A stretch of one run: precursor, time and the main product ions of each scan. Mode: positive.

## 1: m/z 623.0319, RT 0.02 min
289.946 : 8.3; 291.938 : 6.2; 331.954 : 15.3; 351.959 : 9.7; 393.973 : 20.1; 413.976 : 15.0; 415.969 : 11.6; 455.987 : 20.5; 475.992 : 19.6; 477.990 : 32.0; 540.007 : 100.0; 541.006 : 8.2; 558.017 : 30.2; 623.032 : 95.3

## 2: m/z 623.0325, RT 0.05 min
289.944 : 7.6; 331.955 : 13.7; 351.959 : 12.4; 393.971 : 23.9; 413.976 : 15.6; 415.968 : 15.8; 455.990 : 20.7; 475.993 : 24.5; 477.990 : 47.7; 478.985 : 6.9; 540.007 : 94.7; 541.007 : 13.6; 558.016 : 38.7; 623.032 : 100.0

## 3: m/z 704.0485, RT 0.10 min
302.896 : 5.0; 566.966 : 4.6; 581.945 : 6.3; 602.029 : 10.5; 643.867 : 7.4; 644.011 : 100.0; 644.999 : 11.7; 685.973 : 5.9

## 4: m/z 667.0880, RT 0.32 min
169.986 : 2.1; 351.963 : 2.4; 393.968 : 3.6; 455.958 : 2.7; 477.998 : 4.3; 487.110 : 2.5; 539.999 : 11.5; 548.850 : 2.4; 558.002 : 3.5; 621.872 : 3.4; 621.939 : 10.9; 622.030 : 100.0; 623.010 : 12.8; 624.017 : 2.3

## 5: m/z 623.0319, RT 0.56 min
289.942 : 7.7; 331.956 : 12.0; 351.959 : 10.2; 393.970 : 23.9; 395.971 : 5.5; 413.977 : 13.6; 415.975 : 15.2; 455.988 : 16.9; 475.996 : 19.2; 477.986 : 40.0; 540.006 : 100.0; 541.009 : 13.5; 558.021 : 29.8; 623.031 : 87.9

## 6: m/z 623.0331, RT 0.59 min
289.944 : 7.5; 331.953 : 11.8; 351.960 : 8.5; 393.969 : 26.4; 413.975 : 14.0; 415.972 : 15.7; 455.988 : 17.8; 457.987 : 8.2; 475.995 : 26.3; 477.989 : 37.4; 540.006 : 100.0; 541.011 : 15.5; 558.018 : 33.5; 623.032 : 86.1

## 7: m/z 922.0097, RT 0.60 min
301.142 : 5.8; 314.936 : 5.2; 334.844 : 5.6; 677.956 : 6.6; 789.988 : 5.2; 922.014 : 100.0

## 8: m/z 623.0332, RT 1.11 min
289.945 : 7.8; 331.956 : 14.0; 351.961 : 9.7; 393.969 : 23.2; 413.978 : 13.3; 415.972 : 11.7; 455.989 : 17.3; 457.980 : 7.7; 475.994 : 23.3; 477.990 : 38.2; 540.006 : 100.0; 541.015 : 12.8; 558.017 : 32.7; 623.033 : 90.3

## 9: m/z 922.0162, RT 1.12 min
115.035 : 6.0; 301.121 : 5.9; 677.948 : 6.7; 739.979 : 5.2; 922.008 : 100.0

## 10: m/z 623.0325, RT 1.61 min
331.955 : 15.3; 351.965 : 7.8; 393.969 : 17.3; 413.975 : 17.5; 415.972 : 14.2; 455.990 : 24.1; 457.984 : 9.6; 475.995 : 20.6; 477.990 : 38.7; 478.988 : 6.9; 540.006 : 100.0; 541.010 : 10.3; 558.018 : 31.5; 623.032 : 98.2

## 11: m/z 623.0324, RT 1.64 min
289.945 : 7.3; 291.940 : 6.5; 331.955 : 12.6; 351.962 : 11.5; 393.972 : 23.8; 413.978 : 16.6; 415.977 : 16.8; 455.986 : 24.5; 475.995 : 26.9; 477.991 : 42.7; 540.007 : 86.4; 541.006 : 12.1; 558.020 : 37.3; 623.035 : 100.0

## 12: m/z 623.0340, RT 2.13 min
289.943 : 5.4; 290.926 : 5.5; 331.954 : 9.5; 351.962 : 7.8; 393.971 : 24.0; 413.979 : 14.6; 415.974 : 13.4; 455.989 : 18.0; 475.993 : 21.9; 477.990 : 32.2; 540.006 : 100.0; 541.006 : 12.8; 558.018 : 35.1; 623.032 : 83.8

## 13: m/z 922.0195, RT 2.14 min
301.146 : 13.0; 677.980 : 5.2; 922.008 : 100.0

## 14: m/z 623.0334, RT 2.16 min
289.944 : 6.5; 331.954 : 11.7; 351.958 : 9.7; 393.969 : 23.4; 413.977 : 15.9; 415.973 : 15.9; 455.987 : 22.2; 457.982 : 6.3; 475.993 : 24.1; 477.989 : 42.5; 540.006 : 99.4; 541.013 : 13.5; 558.015 : 37.3; 623.031 : 100.0

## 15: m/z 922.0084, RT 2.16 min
301.121 : 6.5; 427.069 : 5.4; 922.008 : 100.0

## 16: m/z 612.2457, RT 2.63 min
126.021 : 34.3; 187.113 : 16.1; 208.064 : 56.3; 227.143 : 17.5; 317.223 : 19.4; 333.218 : 11.4; 335.238 : 100.0; 336.241 : 11.6; 353.234 : 17.8; 369.237 : 13.5; 460.250 : 29.3; 461.266 : 17.8; 478.260 : 34.4; 479.268 : 13.2

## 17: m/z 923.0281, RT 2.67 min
279.088 : 4.8; 280.052 : 2.2; 301.074 : 100.0; 302.074 : 15.4; 303.068 : 6.8; 576.202 : 1.9; 608.224 : 1.8; 623.077 : 1.8; 643.998 : 3.3; 644.035 : 3.7; 798.166 : 1.8; 923.021 : 14.6

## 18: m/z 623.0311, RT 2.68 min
289.945 : 6.6; 291.940 : 5.8; 331.954 : 13.0; 351.962 : 8.3; 393.971 : 24.8; 413.974 : 15.0; 415.971 : 14.4; 455.988 : 22.9; 475.993 : 25.2; 477.987 : 36.9; 540.006 : 100.0; 541.010 : 13.8; 558.018 : 36.7; 623.030 : 88.9

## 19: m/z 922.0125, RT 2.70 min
279.090 : 4.3; 301.072 : 100.0; 301.140 : 7.0; 302.069 : 7.3; 303.082 : 8.3; 644.026 : 5.6; 808.681 : 3.4; 922.016 : 80.7

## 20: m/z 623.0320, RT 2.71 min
329.962 : 6.2; 331.955 : 11.9; 351.964 : 9.9; 393.969 : 22.3; 413.976 : 15.0; 415.971 : 13.1; 455.988 : 22.7; 457.984 : 7.0; 475.994 : 24.3; 477.989 : 42.0; 540.008 : 100.0; 541.009 : 12.1; 558.020 : 35.1; 623.031 : 82.9

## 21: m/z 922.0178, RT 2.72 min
301.069 : 30.7; 302.073 : 8.9; 303.075 : 4.3; 601.984 : 4.5; 695.363 : 5.0; 786.275 : 5.0; 789.947 : 7.1; 824.717 : 4.8; 922.013 : 100.0

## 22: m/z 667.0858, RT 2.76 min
329.119 : 5.6; 540.003 : 14.0; 548.214 : 6.4; 550.143 : 6.3; 550.213 : 7.3; 553.309 : 5.6; 558.022 : 6.7; 567.223 : 6.3; 568.134 : 6.3; 572.229 : 7.6; 621.932 : 16.5; 622.028 : 100.0; 622.982 : 8.2; 623.032 : 12.8

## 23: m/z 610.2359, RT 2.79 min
199.109 : 20.1; 225.127 : 20.0; 243.143 : 31.9; 305.226 : 24.7; 323.233 : 30.7; 333.199 : 28.9; 333.227 : 32.0; 351.234 : 81.5; 352.233 : 25.9; 369.243 : 100.0; 370.242 : 27.1; 458.238 : 22.7; 476.247 : 42.9; 494.252 : 45.0

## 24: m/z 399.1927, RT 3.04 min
187.138 : 2.9; 188.144 : 6.1; 200.144 : 100.0; 201.147 : 15.2; 214.159 : 12.2; 215.167 : 3.5; 230.156 : 3.8; 242.155 : 31.9; 243.161 : 7.1; 274.180 : 38.6; 275.183 : 8.5; 367.166 : 21.7; 368.170 : 6.2; 399.192 : 41.4

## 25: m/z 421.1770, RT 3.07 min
148.004 : 46.5; 149.004 : 6.1; 190.024 : 3.7; 200.144 : 100.0; 201.149 : 21.3; 214.163 : 11.3; 242.156 : 30.1; 243.160 : 3.5; 267.130 : 3.7; 274.181 : 23.9; 275.180 : 7.2; 389.146 : 27.8; 390.152 : 4.6; 391.154 : 4.5

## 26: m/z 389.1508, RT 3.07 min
148.005 : 9.8; 173.136 : 5.0; 189.951 : 7.3; 200.146 : 100.0; 201.139 : 10.5; 214.154 : 5.7; 215.148 : 5.6; 227.139 : 7.7; 242.149 : 24.7; 245.159 : 5.5; 287.192 : 4.9; 327.069 : 17.9; 371.147 : 5.7; 389.149 : 18.2

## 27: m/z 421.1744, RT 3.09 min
148.008 : 21.7; 171.117 : 6.9; 187.152 : 6.4; 190.014 : 10.8; 200.145 : 100.0; 201.148 : 16.5; 242.150 : 13.6; 243.154 : 12.7; 244.162 : 7.3; 274.179 : 16.5; 295.224 : 5.2; 389.154 : 23.7; 390.143 : 6.8; 421.170 : 13.5

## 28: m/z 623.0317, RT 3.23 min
289.943 : 7.0; 331.955 : 11.2; 351.961 : 9.3; 393.970 : 22.5; 413.977 : 13.5; 415.972 : 13.9; 455.987 : 20.0; 457.988 : 7.2; 475.995 : 25.2; 477.990 : 39.1; 540.007 : 100.0; 541.008 : 14.7; 558.017 : 35.3; 623.031 : 85.6

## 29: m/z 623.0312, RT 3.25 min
289.945 : 6.3; 331.955 : 12.9; 351.961 : 11.5; 393.972 : 28.6; 413.978 : 15.4; 415.971 : 16.6; 455.984 : 21.2; 457.980 : 7.8; 475.992 : 24.3; 477.990 : 39.3; 540.007 : 100.0; 541.009 : 12.8; 558.016 : 33.3; 623.032 : 93.3

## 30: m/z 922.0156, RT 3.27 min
203.155 : 60.7; 333.238 : 62.4; 358.161 : 100.0; 368.180 : 61.5; 444.067 : 58.1; 499.200 : 60.7; 598.268 : 65.8

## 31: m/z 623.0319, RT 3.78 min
289.944 : 7.8; 331.957 : 10.5; 351.960 : 9.5; 393.970 : 26.4; 413.974 : 14.6; 415.974 : 15.7; 455.988 : 19.9; 457.982 : 6.0; 475.990 : 22.8; 477.991 : 38.8; 540.005 : 100.0; 541.005 : 11.0; 558.015 : 30.5; 623.032 : 94.3

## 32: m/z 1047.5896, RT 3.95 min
335.236 : 14.9; 336.239 : 6.3; 460.249 : 57.0; 461.254 : 20.8; 462.263 : 9.5; 478.265 : 60.1; 479.265 : 14.8; 496.273 : 44.3; 497.275 : 15.6; 514.282 : 58.0; 515.290 : 20.6; 532.291 : 100.0; 533.296 : 37.1; 534.298 : 12.8

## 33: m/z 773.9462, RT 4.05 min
319.242 : 2.5; 337.252 : 14.5; 338.256 : 4.0; 462.266 : 100.0; 463.270 : 29.6; 464.268 : 8.6; 480.277 : 42.8; 481.280 : 12.9; 482.278 : 4.1; 498.287 : 28.8; 499.292 : 8.8; 500.288 : 2.5; 516.298 : 11.3; 517.302 : 3.4

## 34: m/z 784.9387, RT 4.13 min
337.251 : 15.7; 413.266 : 8.4; 462.266 : 84.1; 463.270 : 27.4; 464.269 : 8.6; 480.276 : 35.0; 481.275 : 10.7; 498.287 : 21.2; 502.261 : 11.0; 516.298 : 7.1; 520.266 : 18.7; 538.281 : 100.0; 539.283 : 32.4; 540.282 : 8.8

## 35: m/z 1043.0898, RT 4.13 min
462.268 : 60.8; 463.269 : 17.7; 480.277 : 49.9; 481.282 : 13.0; 498.288 : 58.8; 499.294 : 16.8; 516.298 : 36.8; 517.303 : 12.6; 538.280 : 100.0; 539.283 : 26.9; 540.285 : 11.1; 1031.595 : 39.5; 1032.596 : 23.3; 1033.597 : 12.8

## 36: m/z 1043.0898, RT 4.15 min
462.267 : 56.4; 463.270 : 17.2; 480.279 : 52.7; 481.282 : 14.7; 498.289 : 64.9; 499.292 : 20.5; 516.298 : 35.1; 517.302 : 12.2; 538.281 : 100.0; 539.285 : 28.0; 540.286 : 9.7; 1031.595 : 36.1; 1032.597 : 22.2; 1033.595 : 10.5

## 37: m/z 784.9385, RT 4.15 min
337.251 : 14.6; 462.266 : 86.9; 463.271 : 29.6; 480.277 : 35.9; 481.282 : 9.5; 498.286 : 22.3; 499.290 : 8.8; 502.257 : 9.9; 516.299 : 7.4; 520.271 : 22.9; 521.272 : 7.1; 538.280 : 100.0; 539.286 : 31.8; 540.281 : 10.1

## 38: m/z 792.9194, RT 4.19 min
337.252 : 24.4; 462.268 : 100.0; 463.272 : 34.8; 464.271 : 8.0; 480.279 : 28.7; 481.273 : 6.1; 498.286 : 16.6; 499.297 : 6.7; 500.216 : 13.7; 516.297 : 9.6; 520.269 : 5.6; 538.278 : 22.0; 539.291 : 7.1; 554.230 : 5.8

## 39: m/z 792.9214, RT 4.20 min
337.252 : 19.8; 462.267 : 100.0; 463.269 : 27.6; 464.267 : 8.8; 480.273 : 36.0; 481.278 : 10.1; 498.290 : 19.1; 500.211 : 10.7; 502.250 : 5.4; 518.223 : 5.7; 520.274 : 8.2; 538.281 : 24.5; 554.247 : 6.2; 560.256 : 6.9

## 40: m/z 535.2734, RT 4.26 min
148.005 : 43.0; 319.243 : 12.2; 337.251 : 41.2; 338.259 : 12.1; 395.255 : 25.0; 413.265 : 26.8; 462.266 : 100.0; 463.268 : 28.1; 464.268 : 11.0; 484.249 : 46.8; 500.214 : 18.6; 502.261 : 43.7; 518.221 : 11.5; 520.274 : 20.1

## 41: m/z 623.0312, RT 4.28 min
289.945 : 7.5; 331.956 : 11.0; 351.962 : 8.9; 393.970 : 23.1; 413.978 : 13.2; 415.973 : 13.2; 455.988 : 17.3; 457.986 : 6.4; 475.994 : 22.4; 477.990 : 39.1; 540.005 : 100.0; 541.011 : 10.5; 558.017 : 33.7; 623.032 : 96.6

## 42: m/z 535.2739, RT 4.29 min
148.005 : 44.0; 319.242 : 10.7; 337.252 : 37.7; 395.255 : 30.2; 413.266 : 27.9; 462.265 : 100.0; 463.270 : 31.9; 464.265 : 13.7; 480.279 : 12.8; 484.250 : 46.8; 500.213 : 19.9; 502.260 : 38.9; 518.226 : 13.0; 520.269 : 28.3

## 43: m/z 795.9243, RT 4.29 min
337.253 : 24.2; 462.266 : 100.0; 463.271 : 41.8; 464.271 : 11.4; 480.275 : 30.6; 481.277 : 10.9; 498.284 : 16.5; 500.217 : 10.5; 502.255 : 12.4; 520.264 : 18.7; 538.281 : 76.1; 539.278 : 23.3; 540.285 : 11.0; 560.262 : 18.9

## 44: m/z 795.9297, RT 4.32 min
337.252 : 21.9; 462.267 : 100.0; 463.266 : 31.2; 464.271 : 11.6; 480.278 : 36.9; 481.283 : 11.6; 498.285 : 16.9; 500.209 : 9.9; 502.264 : 9.3; 520.269 : 20.2; 538.280 : 80.5; 539.289 : 28.4; 540.284 : 13.2; 560.264 : 21.9

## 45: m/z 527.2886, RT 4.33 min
126.022 : 16.3; 148.006 : 30.9; 209.130 : 15.5; 227.146 : 14.6; 319.242 : 12.7; 337.252 : 54.8; 395.258 : 25.7; 413.269 : 28.6; 462.268 : 100.0; 463.271 : 22.8; 480.274 : 11.9; 484.247 : 38.8; 502.257 : 24.0; 520.272 : 38.6

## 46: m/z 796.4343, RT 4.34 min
337.249 : 21.3; 413.261 : 11.9; 462.266 : 100.0; 463.264 : 25.5; 480.276 : 24.1; 481.273 : 12.7; 498.286 : 17.6; 502.258 : 12.6; 520.268 : 28.4; 538.197 : 10.9; 538.276 : 78.6; 539.288 : 27.8; 554.250 : 12.7; 560.262 : 24.6

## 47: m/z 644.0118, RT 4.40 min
209.136 : 5.5; 267.183 : 5.5; 307.190 : 6.2; 337.258 : 8.3; 367.183 : 6.5; 413.262 : 6.7; 483.204 : 5.8; 554.118 : 7.6; 554.242 : 100.0; 555.248 : 31.8; 556.250 : 9.1; 572.281 : 9.2; 573.257 : 5.9; 644.005 : 16.7

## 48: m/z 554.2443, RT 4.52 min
148.008 : 15.6; 184.070 : 5.6; 439.326 : 3.4; 457.336 : 3.2; 474.323 : 4.9; 475.339 : 8.1; 484.239 : 6.3; 502.318 : 3.9; 519.219 : 4.3; 536.232 : 14.3; 537.234 : 6.5; 538.247 : 4.5; 552.258 : 3.0; 554.247 : 100.0

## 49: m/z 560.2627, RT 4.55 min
195.123 : 3.9; 213.162 : 5.2; 251.179 : 4.2; 269.183 : 4.3; 271.179 : 6.0; 281.179 : 4.1; 319.221 : 3.6; 337.284 : 4.0; 359.158 : 5.3; 360.145 : 4.2; 373.306 : 3.6; 427.328 : 6.4; 558.244 : 4.7; 560.266 : 100.0

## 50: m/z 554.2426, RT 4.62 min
109.094 : 9.1; 145.100 : 10.5; 152.003 : 6.4; 211.150 : 6.1; 223.137 : 5.9; 253.197 : 5.7; 262.111 : 20.2; 271.206 : 11.7; 413.280 : 7.8; 473.298 : 6.0; 473.328 : 6.2; 476.345 : 6.4; 536.226 : 22.3; 554.248 : 100.0

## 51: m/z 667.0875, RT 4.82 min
142.939 : 5.7; 201.101 : 7.0; 215.177 : 6.1; 337.202 : 5.9; 539.978 : 11.0; 560.266 : 6.3; 571.208 : 5.7; 577.251 : 7.4; 589.274 : 7.8; 590.241 : 9.6; 598.281 : 5.8; 614.175 : 6.1; 622.033 : 100.0; 623.034 : 13.5

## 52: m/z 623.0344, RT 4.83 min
287.944 : 6.8; 289.945 : 6.4; 331.953 : 12.9; 351.963 : 9.7; 393.972 : 24.3; 413.974 : 12.1; 415.971 : 15.5; 455.986 : 19.5; 475.993 : 20.8; 477.989 : 38.7; 540.007 : 100.0; 541.010 : 13.2; 558.019 : 31.9; 623.034 : 82.4

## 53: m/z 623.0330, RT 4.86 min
269.936 : 8.4; 289.945 : 10.9; 331.956 : 15.8; 351.964 : 10.3; 393.972 : 28.2; 413.980 : 13.4; 415.971 : 21.1; 455.986 : 20.4; 475.992 : 27.8; 477.991 : 46.6; 540.004 : 99.4; 541.006 : 15.2; 558.014 : 34.9; 623.030 : 100.0

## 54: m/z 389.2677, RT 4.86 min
107.085 : 29.0; 145.103 : 38.5; 187.147 : 64.8; 199.151 : 32.9; 213.161 : 47.4; 215.177 : 28.9; 229.155 : 32.0; 233.157 : 35.9; 307.242 : 70.2; 325.254 : 49.0; 335.238 : 52.6; 343.256 : 33.7; 353.248 : 100.0; 371.258 : 32.7

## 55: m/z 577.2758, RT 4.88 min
142.936 : 44.4; 148.001 : 25.4; 213.167 : 7.3; 245.076 : 7.0; 355.156 : 9.1; 359.139 : 14.1; 457.309 : 8.9; 462.263 : 15.1; 504.316 : 8.3; 522.221 : 7.7; 526.293 : 9.9; 534.230 : 10.8; 536.187 : 7.9; 577.281 : 100.0

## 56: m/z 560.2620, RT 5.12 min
133.105 : 5.3; 142.931 : 8.3; 148.007 : 9.5; 184.073 : 18.5; 213.163 : 8.9; 223.065 : 5.2; 289.068 : 5.4; 317.151 : 9.4; 317.181 : 13.0; 369.222 : 6.2; 501.314 : 9.8; 557.289 : 5.5; 558.243 : 9.9; 560.258 : 100.0

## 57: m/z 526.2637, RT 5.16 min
140.071 : 4.8; 143.078 : 3.5; 200.141 : 16.1; 201.153 : 6.9; 225.162 : 2.6; 242.157 : 5.8; 242.981 : 4.8; 274.180 : 100.0; 275.182 : 19.9; 276.193 : 2.9; 295.195 : 2.7; 489.243 : 2.6; 524.235 : 4.9; 526.263 : 78.0

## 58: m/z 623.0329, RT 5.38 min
289.943 : 9.8; 331.957 : 16.1; 351.959 : 11.5; 393.970 : 29.5; 413.971 : 14.8; 415.976 : 14.2; 455.988 : 16.2; 457.990 : 7.1; 475.990 : 26.4; 477.986 : 39.9; 540.004 : 100.0; 541.008 : 17.4; 558.017 : 30.6; 623.033 : 91.6

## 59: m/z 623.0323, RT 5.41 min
287.947 : 5.8; 289.941 : 8.4; 331.955 : 11.7; 351.958 : 8.6; 393.969 : 17.6; 413.978 : 16.3; 415.975 : 13.3; 455.983 : 15.5; 475.992 : 18.1; 477.985 : 38.2; 540.005 : 100.0; 541.010 : 10.1; 558.017 : 32.0; 623.035 : 83.1

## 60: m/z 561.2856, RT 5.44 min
142.940 : 100.0; 143.937 : 2.0; 144.933 : 2.9; 160.945 : 3.9; 227.181 : 3.5; 278.201 : 2.3; 304.164 : 3.2; 307.207 : 2.4; 383.323 : 2.0; 441.334 : 8.3; 442.335 : 1.9; 485.332 : 2.8; 541.263 : 2.1; 561.279 : 42.7

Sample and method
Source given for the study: animalia
Mass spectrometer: maXis
Preparation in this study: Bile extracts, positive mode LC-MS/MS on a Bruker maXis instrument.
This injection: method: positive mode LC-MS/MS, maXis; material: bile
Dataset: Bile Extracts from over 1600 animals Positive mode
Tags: Bile Acids, Animals, Bile Salts
